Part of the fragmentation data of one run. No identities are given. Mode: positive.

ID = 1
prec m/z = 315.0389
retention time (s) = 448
#MZ	Rel. Int.
268.0301	100.0
219.0191	34.2
205.0445	31.8
253.0069	17.6
234.0427	16.7
220.0266	9.8
176.0464	8.8
237.9838	8.1
270.0266	7.3
190.0211	6.2
269.0324	5.7
297.0288	5.4
128.0421	5.1
221.0354	4.3
129.0505	4.2
267.0294	4.1
205.0033	3.5
206.0107	3.1
143.0661	2.9
224.0092	2.2
161.0229	1.9
252.0000	1.8
185.0708	1.8
191.0289	1.7
167.0607	1.7
157.0405	1.7
130.0585	1.5
96.0701	1.3
//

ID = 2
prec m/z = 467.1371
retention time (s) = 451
#MZ	Rel. Int.
467.1377	100.0
449.1275	31.7
420.1310	9.1
360.1128	5.4
389.1106	5.0
407.1210	4.7
405.1075	4.3
356.1311	4.1
391.1320	3.6
434.1049	3.6
387.0978	3.4
402.1276	3.2
374.1403	2.9
419.1331	2.5
416.0933	2.4
406.1178	2.4
450.1332	2.3
388.1575	2.2
388.1039	2.2
401.1251	2.2
421.1357	2.2
378.1248	2.1
373.1335	2.1
431.1153	1.9
448.1240	1.9
375.1454	1.5
422.1450	1.5
404.1340	1.5
//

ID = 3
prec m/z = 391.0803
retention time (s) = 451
#MZ	Rel. Int.
391.0812	100.0
269.0848	14.8
326.0703	14.4
299.0924	11.8
327.0818	10.0
344.0717	9.1
298.0863	8.9
270.0927	8.5
345.0936	7.4
373.0697	6.8
341.0464	4.5
359.0551	4.2
//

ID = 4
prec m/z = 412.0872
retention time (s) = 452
#MZ	Rel. Int.
277.0207	100.0
248.0223	66.5
394.0789	34.8
118.0651	16.3
303.0607	13.2
365.0801	10.1
335.0348	8.6
219.0252	8.1
350.0573	7.2
412.0877	7.0
295.0303	6.9
317.0768	6.9
318.0826	6.7
284.0896	6.3
214.0338	6.2
279.0166	5.9
395.0807	5.5
278.0248	5.4
332.0453	4.6
232.9986	4.5
276.0164	3.5
//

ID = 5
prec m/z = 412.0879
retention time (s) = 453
#MZ	Rel. Int.
277.0205	100.0
248.0220	81.0
394.0786	33.1
303.0619	20.2
118.0646	18.7
214.0341	14.6
219.0238	11.9
365.0791	11.0
335.0338	9.8
318.0840	9.7
317.0768	9.6
295.0307	8.4
350.0549	8.2
279.0158	7.2
332.0462	6.7
412.0858	6.0
278.0218	5.5
232.9986	5.5
284.0916	5.5
250.0173	4.4
395.0829	4.3
249.0256	4.1
186.0392	3.9
214.0673	3.8
313.0826	3.1
396.0757	3.1
185.0372	3.0
304.0627	3.0
//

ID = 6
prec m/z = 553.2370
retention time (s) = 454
#MZ	Rel. Int.
230.1132	100.0
70.0641	27.2
268.0303	21.5
231.1164	10.8
213.0860	8.3
183.1489	7.9
155.0814	7.9
337.2237	7.5
245.1277	5.4
217.1337	5.1
252.1350	4.8
133.0607	3.5
553.2359	3.4
234.0433	3.4
205.0435	3.0
270.0256	2.6
399.2026	2.3
365.2171	2.3
240.1713	2.2
337.0887	2.1
269.0317	1.6
314.0549	1.5
116.0700	1.3
//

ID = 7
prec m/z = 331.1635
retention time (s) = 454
#MZ	Rel. Int.
331.1644	100.0
254.1104	29.0
253.1077	26.5
329.1136	23.7
329.2549	19.9
311.1042	15.8
255.1130	6.5
116.0695	4.5
264.0930	3.6
//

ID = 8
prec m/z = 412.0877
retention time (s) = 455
#MZ	Rel. Int.
277.0204	100.0
248.0224	80.0
394.0780	30.5
118.0646	19.3
303.0598	16.9
214.0344	13.7
219.0236	10.3
365.0800	10.2
335.0330	8.5
318.0841	8.3
350.0569	7.9
317.0769	7.7
412.0884	7.1
232.9993	6.7
295.0305	6.7
332.0466	6.5
284.0869	6.3
279.0177	6.0
395.0793	5.0
250.0189	4.7
214.0681	4.6
278.0245	4.1
249.0254	4.0
186.0412	3.6
313.0816	3.5
316.0709	3.4
271.0889	3.0
185.0366	2.5
//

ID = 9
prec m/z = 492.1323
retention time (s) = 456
#MZ	Rel. Int.
492.1330	100.0
445.1244	49.5
427.1146	29.4
398.1157	22.3
474.1230	12.5
446.1267	7.2
369.1178	3.8
428.1172	3.8
444.1227	3.3
399.1197	3.1
456.1118	2.7
447.1240	1.9
397.1123	1.7
416.1276	1.5
426.1117	1.5
475.1238	1.4
429.1157	1.3
400.1199	1.2
473.1196	0.8
370.1186	0.7
229.1529	0.5
//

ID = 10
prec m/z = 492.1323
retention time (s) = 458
#MZ	Rel. Int.
492.1336	100.0
445.1250	54.1
427.1144	27.9
474.1237	18.0
398.1172	14.6
446.1276	8.2
456.1141	4.3
428.1179	4.2
444.1220	3.4
369.1190	2.7
399.1194	2.4
475.1237	2.3
447.1225	2.2
416.1282	1.8
426.1128	1.6
429.1154	1.4
397.1133	1.1
473.1183	1.0
400.1172	1.0
417.1325	0.8
457.1158	0.6
//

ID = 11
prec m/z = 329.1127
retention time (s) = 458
#MZ	Rel. Int.
329.1142	100.0
253.1072	96.2
254.1101	93.8
311.1034	53.3
282.1047	11.8
264.0955	9.7
255.1102	8.1
115.0866	5.4
70.0646	4.3
116.0699	3.7
//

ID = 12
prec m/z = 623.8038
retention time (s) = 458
#MZ	Rel. Int.
622.0287	100.0
245.1132	82.2
222.0432	35.0
70.0644	11.0
246.1167	10.2
623.8034	9.1
342.1814	8.1
540.0060	7.0
455.2680	5.4
171.1489	4.9
188.0549	4.8
86.0957	4.5
293.1177	4.1
583.3231	4.0
224.0392	3.6
101.0709	3.0
120.0804	2.9
472.2919	2.5
148.0606	2.0
477.9877	1.9
217.1339	1.9
343.1854	1.9
513.2873	1.9
145.0410	1.9
355.1627	1.8
501.7546	1.8
195.1127	1.7
84.0434	1.4
//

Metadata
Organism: Burkholderia cenocepacia
Instrument: impact II
Strain: J2315
Medium: M9 minimal medium
Method: positive mode, impact II
Extract: C18 SPE
Genotype: wild type
Data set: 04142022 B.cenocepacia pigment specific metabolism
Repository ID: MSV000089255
